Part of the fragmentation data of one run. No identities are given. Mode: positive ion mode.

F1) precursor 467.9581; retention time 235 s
strong (>30%): 89.0589 133.0852 177.1132
medium (5-30%): 80.0547 87.0419 111.0741 124.0814 142.0917 144.0754 146.0924 155.0994 175.0993 188.1035 199.1237 210.1160 215.1305 221.1419 223.1439 232.1290 277.8240 309.1847 328.0014

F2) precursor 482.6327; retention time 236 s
strong (>30%): 89.0584 102.0668 133.0845 177.1120 221.1390
medium (5-30%): 80.0554 103.0348 113.0578 124.0807 131.0719 144.0743 146.0942 155.0976 162.0948 166.0904 199.1275 210.1119 243.1561 256.1666 259.1660 265.1601 480.3191

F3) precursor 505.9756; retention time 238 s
strong (>30%): 89.0593 124.0806 133.0852 155.0998 177.1114
medium (5-30%): 80.0543 87.0430 102.0675 135.1003 144.0756 146.0948 166.0911 168.1047 175.0969 188.1023 190.1227 199.1276 221.1382 232.1306 243.1481 254.1452
weak (<5%): 131.0705

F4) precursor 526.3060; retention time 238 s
strong (>30%): 89.0581 133.0867 144.0778 166.0902 177.1107 188.1041 265.1495
medium (5-30%): 117.0927 137.0658 175.0935 199.1247 221.1353 232.1279 235.7852 250.8045 276.1661 309.1819 320.6997 491.9052 513.3035 520.6205 523.2866

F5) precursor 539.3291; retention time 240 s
strong (>30%): 89.0586 102.0672 124.0811 133.0861 166.0910 177.1131
medium (5-30%): 134.0892 144.0782 146.0950 168.1069 174.0778 175.0943 188.1032 190.1208 212.1372 215.1280 221.1393 232.1297 249.1396 265.1581 276.1635 309.1694

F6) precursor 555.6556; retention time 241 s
strong (>30%): 89.0609 133.0867 177.1140 188.1034
medium (5-30%): 87.0417 124.0878 131.0690 144.0795 166.0913 189.7761 215.1253 221.1372 232.1262 235.7914 265.1629 276.1506 279.8195 292.8388 298.1667 535.3146 547.3502 550.3157

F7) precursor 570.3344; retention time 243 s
strong (>30%): 89.0589 102.0671 133.0859 177.1123 210.1158 221.1328 232.1311
medium (5-30%): 80.0540 87.0410 124.0813 134.0845 146.0932 155.1008 166.0884 178.1136 188.1014 199.1268 243.1586 252.1681 254.1426 265.1447 306.2189

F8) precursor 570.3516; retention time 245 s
strong (>30%): 89.0592 133.0872 177.1093
medium (5-30%): 102.0652 103.0406 124.0841 131.0714 144.0758 146.0949 155.0965 166.0888 188.1037 199.1259 204.1326 221.1376 240.1947 247.1126 254.1420 276.1512 301.8422 309.1671 433.7818

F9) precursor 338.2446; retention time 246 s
strong (>30%): 195.1133 196.1185 212.1365 336.2506 338.2429
medium (5-30%): 84.0788 117.0892 125.0696 127.0757 164.9286 167.1185 218.1294 229.1040 238.0338 250.9846 278.1796 291.1113 292.0978 292.2279 296.0600 300.9461 321.1781

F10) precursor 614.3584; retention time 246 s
strong (>30%): 89.0591 133.0851 177.1117
medium (5-30%): 80.0554 124.0813 144.0778 166.0883 168.0987 188.1017 190.1235 199.1271 210.1234 221.1389 232.1306 243.1543 265.1634 298.1537 302.1883 309.1940 349.1814 607.3710 607.7066

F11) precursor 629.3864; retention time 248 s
strong (>30%): 89.0598 133.0850 146.0945 155.0986 177.1155 210.1199 221.1380 265.1660 621.7057 627.3890
medium (5-30%): 80.0519 124.0850 134.0909 144.0798 188.1139 221.1149 316.9754 559.3225 602.8116 622.3805 623.7017 625.7358

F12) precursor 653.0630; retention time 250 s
strong (>30%): 89.0596 133.0869 177.1126
medium (5-30%): 87.0434 124.0809 155.0970 193.0488 199.1285 221.1411 239.1216 264.8371 265.1652 271.1718 274.1701 290.8430 300.1933 305.8700 342.8451 352.7370 415.6863 648.0193 649.9818

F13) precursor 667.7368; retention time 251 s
strong (>30%): 89.0587 133.0866 177.1100
medium (5-30%): 102.0665 113.0620 117.0887 124.0815 131.0694 166.0897 175.0977 221.1394 233.0706 243.1455 267.1830 289.1657 317.2032 339.2085 451.0971 548.0994 595.0167 613.3244 666.0755

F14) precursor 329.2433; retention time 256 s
strong (>30%): 212.2020 311.2307 329.2433
medium (5-30%): 85.0634 86.0987 89.0585 114.0607 120.0790 168.0993 173.1156 185.1212 194.9046 196.9448 197.1494 203.1416 209.1086 216.0020 251.0638 277.7636 307.2111 312.2366 317.1360

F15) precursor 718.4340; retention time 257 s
strong (>30%): 144.1011 718.4372
medium (5-30%): 83.0489 89.0584 102.0887 115.0783 127.0743 145.1071 158.1150 284.1911 302.1950 524.3184 540.3506 542.3324 558.3700 559.3720 560.3369 561.3438 586.3619 701.4023 716.4088 716.4580

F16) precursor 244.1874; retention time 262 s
strong (>30%): 100.0752
medium (5-30%): 118.0868
weak (<5%): 83.0873 101.0589 101.0826 117.9972 127.1156 168.1469 200.1988 202.2059 228.2472 231.1473

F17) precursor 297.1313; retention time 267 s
strong (>30%): 297.1316
medium (5-30%): 84.0811 84.9585 115.0789 147.1195 154.1225 178.1597 212.2037 215.1115 216.1198 225.0382 238.1420 258.1407 259.1335 261.0739 261.1071 261.2300 273.1234 278.2457 280.2614 293.7404 295.1477

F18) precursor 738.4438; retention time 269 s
strong (>30%): 738.4445
medium (5-30%): 89.0603 102.0672 103.0963 144.1010 158.1193 160.8042 161.0442 188.1061 195.1408 199.1259 243.1493 280.1844 315.2012 347.1505 395.2644 435.2459 562.3361 580.3440 603.3970 726.7753 736.3920

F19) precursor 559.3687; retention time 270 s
strong (>30%): 89.0605 102.0673 116.1062 133.0862 158.1168 177.1127 522.3483
medium (5-30%): 116.0717 124.0802 135.1190 146.0938 155.0981 159.1212 178.1153 185.7907 190.1216 199.1244 221.1378 307.1851 481.2693 540.3594 559.3610

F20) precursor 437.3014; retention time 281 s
strong (>30%): 437.3075
medium (5-30%): 102.0527 102.0659 123.0524 139.1096 141.0683 142.0696 151.0927 161.1350 184.1333 184.9278 185.0129 203.1346 241.2334 255.0910 263.0286 335.1031 337.0076 385.0295 398.8693 419.2897 435.2914

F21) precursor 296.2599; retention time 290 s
strong (>30%): 84.0812 138.0925 296.2564
medium (5-30%): 85.0844 139.0946 142.9407 156.9804 180.1415 196.1474 211.0119 219.1101 219.2070 222.1662 237.0312 253.9341 256.1155 280.2674 294.2507

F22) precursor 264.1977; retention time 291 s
strong (>30%): 121.0640 138.0917 264.1952
medium (5-30%): 77.0393 95.0546 96.0745 96.0933 141.0506 144.1390 185.1192
weak (<5%): 94.0714 105.0708 122.0677 123.0652 127.1071 143.0805 145.1417 157.0996 224.0454 245.1099 246.2181

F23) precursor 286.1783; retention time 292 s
strong (>30%): 286.1802
medium (5-30%): 93.0721 99.0842 114.0916 131.1168 215.1689 233.0543 241.0691 243.2411 270.2378
weak (<5%): 91.0427 120.0668 131.0836 161.1292 170.9983 209.9686 226.1859 229.1749 259.1192 263.1092

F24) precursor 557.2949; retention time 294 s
strong (>30%): 557.2933
medium (5-30%): 133.0834 400.2163 467.2460 488.7835 541.3846 555.2233 555.3192
weak (<5%): 87.0458 89.0623 131.0633 169.0648 175.1327 180.1011 207.1117 229.1435 249.1392 296.1877 395.2068 457.3392 526.0491 533.2645

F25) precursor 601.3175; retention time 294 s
strong (>30%): 601.3217
medium (5-30%): 87.0429 89.0588 124.0802 131.0652 133.0830 144.0791 166.0945 232.1358 369.1618 412.2362 414.2125 436.1382 465.2903 479.2160 538.5294 598.3681 599.2702 599.3828
weak (<5%): 215.0940 327.2248 597.9913

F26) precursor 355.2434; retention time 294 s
strong (>30%): 355.2476
medium (5-30%): 207.1207 226.0591 257.1177 299.6862 318.2630 345.0441 353.2493
weak (<5%): 81.0311 138.0885 143.0858 174.1195 175.1066 185.1290 198.1499 225.0768 228.1552 269.1057 310.2376 333.1175 338.2399 338.2851

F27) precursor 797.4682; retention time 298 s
strong (>30%): 423.3591 441.3718 797.4744
medium (5-30%): 141.0161 177.0370 187.1505 191.1806 201.1708 217.1948 233.1914 244.1194 248.2092 302.2667 303.1868 349.1795 360.3057 424.3670 442.3712 599.3885 600.3985 617.4032 635.4082

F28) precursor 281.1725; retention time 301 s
strong (>30%): 281.1736
medium (5-30%): 84.0797 263.1553
weak (<5%): 109.0992 124.0931 126.1273 153.1302 175.0315 219.1706 224.9866 237.1541 240.0997 243.2139 264.1646 270.1660 271.0511 279.1134

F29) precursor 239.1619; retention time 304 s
strong (>30%): 239.1609
medium (5-30%): 112.0737 123.0854 129.0531 130.9976 141.1287 155.1420 163.1372 176.9857 181.1601 203.1612 215.0359 217.0765
weak (<5%): 199.1745 233.0412

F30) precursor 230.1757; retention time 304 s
strong (>30%): 212.1661 230.1745
medium (5-30%): 100.0397 110.0588 115.0616 184.1738 213.1664
weak (<5%): 84.0481 98.0610 101.0276 122.1032 128.0695 152.1442 167.1430 188.1646 210.1900 210.8259 211.1896 212.1284 212.2457 212.8075 214.0731

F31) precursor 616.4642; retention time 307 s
strong (>30%): 186.9654 212.9163 225.9362 227.9281 244.9247 245.9370 246.9211 247.9338 248.9138 254.9239 265.9453 267.9388 290.9249 331.9519 339.1646 349.9637 393.9698 413.9821 475.9916 477.9912 540.0024 616.4675

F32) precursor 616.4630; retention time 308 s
strong (>30%): 125.9910 164.9565 186.9651 227.9270 229.9256 232.9215 243.9391 245.9367 246.9207 247.9319 267.9480 269.9403 274.9298 287.9481 288.9348 290.9266 331.9564 351.9609 393.9696 475.9835 540.0071 616.4685

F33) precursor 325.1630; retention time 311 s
strong (>30%): 325.1611
medium (5-30%): 84.0816 123.1192 134.1079 265.1387 313.1922 323.1819 323.2192
weak (<5%): 84.9596 105.0322 156.0922 177.0898 189.1171 207.0363 209.7907 244.1513 263.1302 289.1540 291.2469 303.0947 309.3068 323.2741

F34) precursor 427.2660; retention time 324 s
strong (>30%): 285.2434
medium (5-30%): 254.2478 286.2472 408.2528 427.2619
weak (<5%): 115.0557 132.0998 155.0080 212.2037 216.0621 277.1335 284.8586 287.2452 326.2368 365.2060 366.2112 368.3567 393.2620 409.2490 411.8884 425.2243 425.2619

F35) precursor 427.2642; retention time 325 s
strong (>30%): 285.2421
medium (5-30%): 286.2410 347.3036 365.2044 408.2561 409.2585 427.2611
weak (<5%): 105.0643 114.0666 125.0195 127.1499 190.0407 198.0470 211.2062 216.0681 224.1764 254.2484 255.2584 261.2282 287.2522 379.7856 425.1999

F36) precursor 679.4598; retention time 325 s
strong (>30%): 679.4592
weak (<5%): 168.0240 184.0726 211.1346 217.1449 234.1729 237.1523 247.0954 285.2489 336.1634 365.2453 383.2302 405.1605 424.7116 428.2245 441.2593 559.2744 561.5768 577.3094 659.4735 677.0598 677.4802

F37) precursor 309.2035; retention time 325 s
strong (>30%): 309.2054
medium (5-30%): 97.0317 105.0703 110.0713 164.0502 191.0966 254.0949 283.0947 290.6955

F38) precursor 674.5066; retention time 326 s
strong (>30%): 117.0935 175.1305 177.1076 184.0745 358.1660 667.9001 674.5115
medium (5-30%): 156.0756 200.0908 248.0720 276.1599 291.2054 357.1473 358.2919 393.2552 510.3084 552.7393 576.5010 618.9907 619.2439 630.2709 669.4225

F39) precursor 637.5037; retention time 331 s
strong (>30%): 227.1991 357.2799 358.2814 613.3383
medium (5-30%): 115.0752 191.1786 209.1864 228.2000 245.2106 247.1703 301.1646 339.2668 351.1261 359.2816 369.1433 375.2908 389.1568 405.1616 559.2628 560.2901 595.3293 596.3431

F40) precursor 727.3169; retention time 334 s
strong (>30%): 725.3347 727.3197
medium (5-30%): 136.0820 225.1673 226.1721 271.1490 285.1810 308.2257 332.2234 346.2092 354.3845 412.2392 413.1805 413.2629 438.1890 582.3574 665.2988 667.3069 668.2931 721.3003 724.3880 724.4322

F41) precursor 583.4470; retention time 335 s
strong (>30%): 121.0635 292.2271
medium (5-30%): 138.0907 293.2301 523.2456
weak (<5%): 80.0521 87.0422 101.0649 129.0699 139.0950 155.1443 199.1870 201.1635 268.1944 340.2300 403.2365 444.2224 461.2527 463.2364 522.2816 580.2975 581.2936

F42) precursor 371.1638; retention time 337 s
strong (>30%): 371.1635
medium (5-30%): 117.0730 119.0813 141.0233 147.0766 175.1562 232.1091 240.2686 241.1927 247.1662 247.9819 265.2369 292.2279 328.2016 337.2251 348.2047 354.2935 354.3729 369.1380 369.2760
weak (<5%): 121.0610 281.2502

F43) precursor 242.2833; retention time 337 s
strong (>30%): 223.1682 242.2843
medium (5-30%): 84.0523 140.8778 141.1251 163.1474 224.1776
weak (<5%): 83.0470 85.1065 97.1018 139.0803 169.0063 173.0940 198.1267 201.0460 216.0242 226.9050

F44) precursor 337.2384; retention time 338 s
strong (>30%): 137.1082 167.1259 178.0867 183.0255 197.0240 215.1521 223.1312 243.1429 257.1534 295.2770 317.2919 319.2454 335.0898 335.2742

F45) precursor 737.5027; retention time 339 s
strong (>30%): 737.5007
weak (<5%): 119.0829 131.0738 143.0697 168.0930 180.0607 184.0741 197.9831 210.1373 298.1861 327.6826 385.1659 405.1841 499.2014 555.0727 617.2947 617.3533 679.3718 683.2753 715.3431 721.7667 731.4503

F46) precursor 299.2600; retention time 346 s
strong (>30%): 280.2658
medium (5-30%): 81.0700 83.0724 89.0579 97.1002 101.0744 109.0987 133.1031 139.1535 154.9405 173.1308 177.1193 221.2205 236.0776 239.2312 245.2162 252.2625 263.2415 269.9617 277.3454 279.2333 281.2665

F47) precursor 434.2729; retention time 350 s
strong (>30%): 135.1159 177.1652 297.2061 357.2295
medium (5-30%): 81.0707 83.0830 95.0874 107.0842 109.1003 121.0994 159.0824 178.1658 217.2006 237.1844 295.2208 298.1787 298.2063 353.6606 358.2326 389.3783 396.2955 420.1639

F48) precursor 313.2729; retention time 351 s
strong (>30%): 313.2713
medium (5-30%): 86.0961 86.1077 95.0830 99.0794 119.0848 121.1000 133.1009 137.1320 147.1142 163.0702 219.2091 221.2187 245.1076 249.2064 279.2409 294.2706 297.2454

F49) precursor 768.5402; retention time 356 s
strong (>30%): 313.2744 454.2928 455.2950
medium (5-30%): 175.1319 282.2767 314.2790 393.2443 436.2900 456.3015
weak (<5%): 89.0593 158.1022 198.0565 216.0632 315.2867 385.7601 454.4730 587.2889 601.8608 647.3009 705.4381 707.3365 765.4827

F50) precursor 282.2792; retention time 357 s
strong (>30%): 282.2810
medium (5-30%): 84.0799 89.0578 137.0801 219.7870 264.1339 265.2097 265.2502 280.2602
weak (<5%): 135.1203 221.1571 258.0656 264.2690 266.2643 273.1291 280.2866

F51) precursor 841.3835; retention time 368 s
strong (>30%): 841.3790
medium (5-30%): 131.0846 133.0898 146.1048 177.1142 189.0039 196.1225 279.2049 300.2856 339.2338 459.2507 467.3256 502.2837 503.2938 629.3586 661.3047 721.3400 781.3622 782.3812 810.4376 839.4087 839.4670

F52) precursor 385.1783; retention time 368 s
strong (>30%): 385.1785
medium (5-30%): 81.0727 84.0814 130.0873 134.0682 148.1169 149.1310 187.1460 246.2227 264.0118 285.1309 289.9780 341.2130 359.2291
weak (<5%): 123.0667 135.1048 165.1287 201.1312 313.2567 343.2092 361.2237 383.2198

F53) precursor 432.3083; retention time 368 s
strong (>30%): 414.3010 432.3069
medium (5-30%): 135.0829 166.0919 167.1098 177.1627 236.1869 244.9830 248.9969 259.1023 286.0885 297.2075 301.2122 311.3096 318.8068 357.2003 379.2589 390.2958 396.3099 403.2489 415.2503 416.3054

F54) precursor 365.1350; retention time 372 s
strong (>30%): 365.1357
weak (<5%): 116.0837 117.0925 134.0957 135.0878 163.0753 169.1967 170.0452 223.1407 283.1492 301.0875 311.1208 311.2497 317.7059 329.2373 340.9139 348.3147 350.3026 351.8780 363.1298 363.2102 363.3321

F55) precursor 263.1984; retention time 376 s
strong (>30%): 263.1982
weak (<5%): 83.0499 195.1492 260.8091

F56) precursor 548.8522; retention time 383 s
strong (>30%): 85.0999 89.0589 133.0865 177.1131 247.2073 540.3381 540.8384 548.8511
medium (5-30%): 121.0634 147.0797 155.0984 165.0889 209.1128 232.1314 243.1473 254.1442 276.1534 291.2289 407.2006 477.2735 477.7732 493.2854

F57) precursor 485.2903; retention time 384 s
strong (>30%): 485.2914
medium (5-30%): 85.0991 89.0599 121.0641 133.0877 155.0917 165.0880 177.1142 199.1273 232.1327 276.1501 341.3025 411.2294 474.2960 474.8189 483.2982
weak (<5%): 166.0897 210.1195 243.1145 247.2045 248.2063 451.2300

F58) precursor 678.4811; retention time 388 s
strong (>30%): 678.4791
medium (5-30%): 87.0429 89.0587 121.0654 133.0849 147.0805 165.0896 175.0953 177.1128 184.0744 247.2069 291.2312 292.2283 597.3324 661.4514 662.4522 675.3875 675.4390
weak (<5%): 80.0553 103.0403 254.1465 676.4604

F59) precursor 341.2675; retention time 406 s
strong (>30%): 341.2657
medium (5-30%): 135.8698 201.1039 240.0552 257.2499
weak (<5%): 84.0881 97.8808 147.1099 167.1021 191.0667 224.1675 297.1481 318.2297 322.2470 324.3237 339.1436

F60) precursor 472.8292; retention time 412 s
strong (>30%): 85.1020 89.0581 125.1355 133.0902 177.1129 188.1044 373.2167 464.3128 472.8321
medium (5-30%): 111.1130 166.0877 183.2122 189.0942 199.1269 221.1390 232.1286 251.0408 254.1398 276.1568 289.1619 362.2212 377.2147

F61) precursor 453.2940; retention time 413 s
strong (>30%): 453.2937
medium (5-30%): 89.0592 133.0830 177.1144 183.2128 210.1163 271.2675 351.2063 351.7082
weak (<5%): 85.0972 125.1304 155.1007 157.1030 166.0896 188.0965 232.1328 234.0769 254.1483 276.1528 333.1848 442.2958 450.2845

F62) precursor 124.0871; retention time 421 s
strong (>30%): 124.0872
medium (5-30%): 83.0644

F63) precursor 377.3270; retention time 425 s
strong (>30%): 89.0586 195.1217 377.3284
medium (5-30%): 85.0997 97.1002 109.1063 113.1304 127.1473 133.0853 167.0871 177.1110 183.2100 193.9858 196.1308 197.1313 227.2365 255.2315 333.3203 339.1568 370.2997 375.3766
weak (<5%): 183.1787

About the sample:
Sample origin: Homo sapiens
MS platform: maXis
Study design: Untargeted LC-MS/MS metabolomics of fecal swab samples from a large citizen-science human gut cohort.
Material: feces
Extract: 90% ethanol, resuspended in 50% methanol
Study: AmericanGut3K dataset
Repository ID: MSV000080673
